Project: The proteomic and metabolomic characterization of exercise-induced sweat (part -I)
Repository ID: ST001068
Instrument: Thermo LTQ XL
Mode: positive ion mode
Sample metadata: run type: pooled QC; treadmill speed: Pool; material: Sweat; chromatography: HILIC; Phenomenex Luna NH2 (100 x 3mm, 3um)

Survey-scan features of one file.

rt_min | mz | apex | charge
4.42 | 61.039 | 1.0e5 | -
4.44 | 86.096 | 1.3e5 | -
4.44 | 90.055 | 9.9e4 | -
4.44 | 90.091 | 9.9e4 | -
4.48 | 72.080 | 1.2e5 | -
4.52 | 186.863 | 1.3e5 | -
4.52 | 124.087 | 1.1e5 | -
4.52 | 74.060 | 1.3e5 | -
4.53 | 72.081 | 1.2e5 | -
4.54 | 87.091 | 9.0e4 | -
4.55 | 86.096 | 1.3e5 | -
4.56 | 186.881 | 1.2e5 | -
4.57 | 124.087 | 1.1e5 | -
4.57 | 72.081 | 1.0e5 | -
4.66 | 64.030 | 1.2e5 | -
4.76 | 363.925 | 1.2e5 | -
4.80 | 90.091 | 1.1e5 | -
4.83 | 199.990 | 1.3e5 | -
4.85 | 186.882 | 1.3e5 | -
4.87 | 124.100 | 8.7e4 | -
4.88 | 159.967 | 1.2e5 | -
4.91 | 86.096 | 9.1e4 | -
4.92 | 136.982 | 1.1e5 | -
4.95 | 124.100 | 1.0e5 | -
4.96 | 86.096 | 9.7e4 | -
4.99 | 86.096 | 9.6e4 | -
5.00 | 90.091 | 1.1e5 | -
5.01 | 87.092 | 9.0e4 | -
5.04 | 242.925 | 8.7e4 | -
5.06 | 87.091 | 1.1e5 | -
5.06 | 124.100 | 1.0e5 | -
5.09 | 72.081 | 9.7e4 | -
5.10 | 186.879 | 1.3e5 | -
5.12 | 87.091 | 1.2e5 | -
5.14 | 72.080 | 1.0e5 | -
5.19 | 90.091 | 1.1e5 | -
5.21 | 75.100 | 8.5e4 | -
5.21 | 72.080 | 1.0e5 | -
5.22 | 87.092 | 1.3e5 | -
5.23 | 195.123 | 1.1e5 | -
5.24 | 86.096 | 1.3e5 | -
5.27 | 90.091 | 1.0e5 | -
5.32 | 125.076 | 1.4e5 | -
5.33 | 124.087 | 1.2e5 | -
5.34 | 195.122 | 1.4e5 | -
5.34 | 75.100 | 1.1e5 | -
5.36 | 124.086 | 1.2e5 | -
5.38 | 125.076 | 1.2e5 | -
5.42 | 195.123 | 1.1e5 | -
5.44 | 91.058 | 1.3e5 | -
5.46 | 72.081 | 1.1e5 | -
5.50 | 186.882 | 1.2e5 | -
5.50 | 86.096 | 1.0e5 | -
5.51 | 90.976 | 1.3e5 | -
5.52 | 91.058 | 9.4e4 | -
5.53 | 90.091 | 1.2e5 | -
5.54 | 195.122 | 1.3e5 | -
5.57 | 186.877 | 1.2e5 | -
5.64 | 94.062 | 1.0e5 | -
5.67 | 226.952 | 1.1e5 | -
5.71 | 277.038 | 8.9e4 | -
5.72 | 186.872 | 1.4e5 | -
5.74 | 120.065 | 1.3e5 | -
5.74 | 124.087 | 1.1e5 | -
5.75 | 75.099 | 1.1e5 | -
5.76 | 72.081 | 1.2e5 | -
5.77 | 120.065 | 9.2e4 | -
5.80 | 65.019 | 1.3e5 | -
5.80 | 86.096 | 1.2e5 | -
5.83 | 65.019 | 1.3e5 | -
5.85 | 72.080 | 1.3e5 | -
5.85 | 75.100 | 1.2e5 | -
5.91 | 79.043 | 1.4e5 | -
5.95 | 226.951 | 9.5e4 | -
5.98 | 81.988 | 9.9e4 | -
5.99 | 186.860 | 1.3e5 | -
6.03 | 115.086 | 1.2e5 | -
6.03 | 86.096 | 1.3e5 | -
6.07 | 73.076 | 1.1e5 | -
6.08 | 139.119 | 1.3e5 | -
6.09 | 115.086 | 1.1e5 | -
6.10 | 186.865 | 1.3e5 | -
6.12 | 86.096 | 1.1e5 | -
6.19 | 139.118 | 1.3e5 | -
6.25 | 83.060 | 9.9e4 | -
6.29 | 75.100 | 1.4e5 | -
6.33 | 186.881 | 1.3e5 | -
6.34 | 72.081 | 1.3e5 | -
6.37 | 124.086 | 1.2e5 | -
6.37 | 86.096 | 1.1e5 | -
6.45 | 124.087 | 1.2e5 | -
6.51 | 75.100 | 1.3e5 | -
6.56 | 73.076 | 1.1e5 | -
6.59 | 139.118 | 1.2e5 | -
6.69 | 86.096 | 1.4e5 | -
6.84 | 73.076 | 1.2e5 | -
6.86 | 139.118 | 1.2e5 | -
6.88 | 83.060 | 1.2e5 | -
6.93 | 72.081 | 1.1e5 | -
6.95 | 83.060 | 9.2e4 | -
7.17 | 73.076 | 1.3e5 | -
7.26 | 139.118 | 1.1e5 | -
7.30 | 73.076 | 1.0e5 | -
7.32 | 72.081 | 1.4e5 | -
7.37 | 83.060 | 9.7e4 | -
7.45 | 124.087 | 1.2e5 | -
7.48 | 73.076 | 1.3e5 | -
7.49 | 139.119 | 9.9e4 | -
7.52 | 84.081 | 1.1e5 | -
7.54 | 155.127 | 1.2e5 | -
7.68 | 124.086 | 1.1e5 | -
7.76 | 86.096 | 1.2e5 | -
7.80 | 83.060 | 1.2e5 | -
7.95 | 73.076 | 1.1e5 | -
8.00 | 124.087 | 1.1e5 | -
8.03 | 72.080 | 1.2e5 | -
8.10 | 124.086 | 1.1e5 | -
8.14 | 124.087 | 1.2e5 | -
8.65 | 124.087 | 1.2e5 | -
8.87 | 73.076 | 1.2e5 | -
8.92 | 124.087 | 1.2e5 | -
8.97 | 139.118 | 1.0e5 | -
9.04 | 73.075 | 1.3e5 | -
9.07 | 124.086 | 1.3e5 | -
9.18 | 83.060 | 1.0e5 | -
9.30 | 72.081 | 1.1e5 | -
9.37 | 90.091 | 1.3e5 | -
9.43 | 90.091 | 1.3e5 | -
9.84 | 73.076 | 1.2e5 | -
9.86 | 75.100 | 1.3e5 | -
10.90 | 75.100 | 1.2e5 | -
10.98 | 176.114 | 1.3e5 | -
11.80 | 171.149 | 1.3e5 | -
11.94 | 73.076 | 1.3e5 | -
12.15 | 120.066 | 1.3e5 | -
12.74 | 75.100 | 1.2e5 | -
12.77 | 75.100 | 1.3e5 | -
13.06 | 90.091 | 1.2e5 | -
13.13 | 90.092 | 1.3e5 | -
13.15 | 70.065 | 1.3e5 | -
13.17 | 90.091 | 1.1e5 | -
13.18 | 76.039 | 1.1e5 | -
13.18 | 72.080 | 9.8e4 | -
13.19 | 79.990 | 1.2e5 | -
13.27 | 70.065 | 1.3e5 | -
13.29 | 73.076 | 1.2e5 | -
13.31 | 70.065 | 1.2e5 | -
13.32 | 72.081 | 1.1e5 | -
13.51 | 86.096 | 1.3e5 | -
13.56 | 84.081 | 1.2e5 | -
13.57 | 90.091 | 1.3e5 | -
13.58 | 186.855 | 1.3e5 | -
13.64 | 73.076 | 1.2e5 | -
13.69 | 75.100 | 1.3e5 | -
13.69 | 70.065 | 1.1e5 | -
13.72 | 72.080 | 9.6e4 | -
13.83 | 70.065 | 1.1e5 | -
13.84 | 60.080 | 1.0e5 | -
13.85 | 73.076 | 1.0e5 | -
13.89 | 87.091 | 1.2e5 | -
13.97 | 73.076 | 1.0e5 | -
14.00 | 86.096 | 1.3e5 | -
14.00 | 70.065 | 1.0e5 | -
14.01 | 105.042 | 1.2e5 | -
14.05 | 83.060 | 9.2e4 | -
14.08 | 73.076 | 1.3e5 | -
14.09 | 83.060 | 1.1e5 | -
14.12 | 105.042 | 1.0e5 | -
14.13 | 87.092 | 9.6e4 | -
14.15 | 105.042 | 1.3e5 | -
14.16 | 75.100 | 1.3e5 | -
14.25 | 75.100 | 1.3e5 | -
14.27 | 105.042 | 1.4e5 | -
14.29 | 73.076 | 1.2e5 | -
14.30 | 75.100 | 1.1e5 | -
14.32 | 70.065 | 1.1e5 | -
14.41 | 105.042 | 1.1e5 | -
14.46 | 83.060 | 1.2e5 | -
14.52 | 75.100 | 1.4e5 | -
14.55 | 90.091 | 8.5e4 | -
14.56 | 87.091 | 9.6e4 | -
14.61 | 195.123 | 1.3e5 | -
14.65 | 83.060 | 9.6e4 | -
14.66 | 186.881 | 1.3e5 | -
14.70 | 217.105 | 1.3e5 | -
14.70 | 195.122 | 1.2e5 | -
14.72 | 75.099 | 1.2e5 | -
14.73 | 195.122 | 1.1e5 | -
14.78 | 70.065 | 8.7e4 | -
14.81 | 73.076 | 1.2e5 | -
14.90 | 73.076 | 1.1e5 | -
14.98 | 75.100 | 9.1e4 | -
15.03 | 70.065 | 1.0e5 | -
15.06 | 75.100 | 9.3e4 | -
15.06 | 72.081 | 8.9e4 | -
15.10 | 70.065 | 8.7e4 | -
15.11 | 75.100 | 7.8e4 | -
15.16 | 70.065 | 1.3e5 | -
15.30 | 70.065 | 1.1e5 | -
15.34 | 186.902 | 1.3e5 | -
